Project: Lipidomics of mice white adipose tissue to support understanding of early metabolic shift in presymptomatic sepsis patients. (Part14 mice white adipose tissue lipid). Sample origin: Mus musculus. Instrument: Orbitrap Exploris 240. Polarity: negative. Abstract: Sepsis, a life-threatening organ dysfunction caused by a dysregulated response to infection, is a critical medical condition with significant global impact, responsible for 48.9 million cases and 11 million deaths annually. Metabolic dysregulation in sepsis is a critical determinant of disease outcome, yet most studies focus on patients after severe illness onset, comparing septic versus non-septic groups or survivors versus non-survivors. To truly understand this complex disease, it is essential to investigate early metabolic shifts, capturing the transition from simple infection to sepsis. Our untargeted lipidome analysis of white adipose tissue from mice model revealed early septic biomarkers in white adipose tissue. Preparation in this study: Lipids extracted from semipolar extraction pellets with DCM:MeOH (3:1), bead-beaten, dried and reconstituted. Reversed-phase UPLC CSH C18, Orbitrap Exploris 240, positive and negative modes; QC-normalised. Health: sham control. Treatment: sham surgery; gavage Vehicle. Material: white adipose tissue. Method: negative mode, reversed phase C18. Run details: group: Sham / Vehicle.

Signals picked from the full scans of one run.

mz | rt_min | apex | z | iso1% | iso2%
411.979 | 0.72 | 1.4e5 | - | - | -
439.922 | 0.73 | 7.2e5 | 1 | 19 | 63
684.034 | 0.73 | 4.9e5 | 1 | 49 | -
232.764 | 0.73 | 3.1e5 | - | - | -
459.980 | 0.73 | 2.6e5 | - | - | -
234.761 | 0.73 | 2.3e5 | - | - | -
433.024 | 0.73 | 2.0e5 | - | - | -
426.952 | 0.73 | 1.8e5 | - | - | -
304.958 | 0.73 | 1.6e5 | - | - | -
219.060 | 0.73 | 1.3e5 | - | - | -
300.963 | 0.74 | 1.1e6 | 1 | 10 | 71
298.047 | 0.74 | 9.2e5 | - | - | -
323.970 | 0.74 | 5.0e5 | - | - | -
299.043 | 0.74 | 4.9e5 | - | - | -
374.244 | 0.74 | 2.6e5 | - | - | -
253.144 | 0.74 | 2.5e5 | - | - | -
325.967 | 0.74 | 2.0e5 | - | - | -
420.250 | 0.74 | 1.9e5 | - | - | -
481.961 | 0.74 | 1.5e5 | - | - | -
351.034 | 0.74 | 1.4e5 | - | - | -
461.019 | 0.74 | 1.4e5 | - | - | -
433.964 | 0.75 | 1.1e6 | 1 | 28 | 21
297.107 | 0.75 | 4.9e5 | - | - | -
203.074 | 0.75 | 4.5e5 | - | - | -
315.058 | 0.75 | 3.2e5 | - | - | -
267.002 | 0.75 | 2.5e5 | - | - | -
575.046 | 0.75 | 2.2e5 | - | - | -
261.070 | 0.75 | 1.5e5 | - | - | -
373.045 | 0.75 | 1.4e5 | - | - | -
203.087 | 0.76 | 1.2e6 | - | - | -
381.987 | 0.76 | 9.5e5 | 1 | 21 | -
423.935 | 0.76 | 8.8e5 | 1 | 34 | 61
328.955 | 0.76 | 7.5e5 | - | - | -
576.044 | 0.76 | 6.4e5 | 1 | 40 | -
241.056 | 0.76 | 5.0e5 | - | - | -
338.984 | 0.76 | 4.7e5 | - | - | -
371.041 | 0.76 | 3.7e5 | 1 | 30 | -
538.061 | 0.76 | 3.4e5 | - | - | -
574.038 | 0.76 | 3.1e5 | - | - | -
398.036 | 0.76 | 3.0e5 | - | - | -
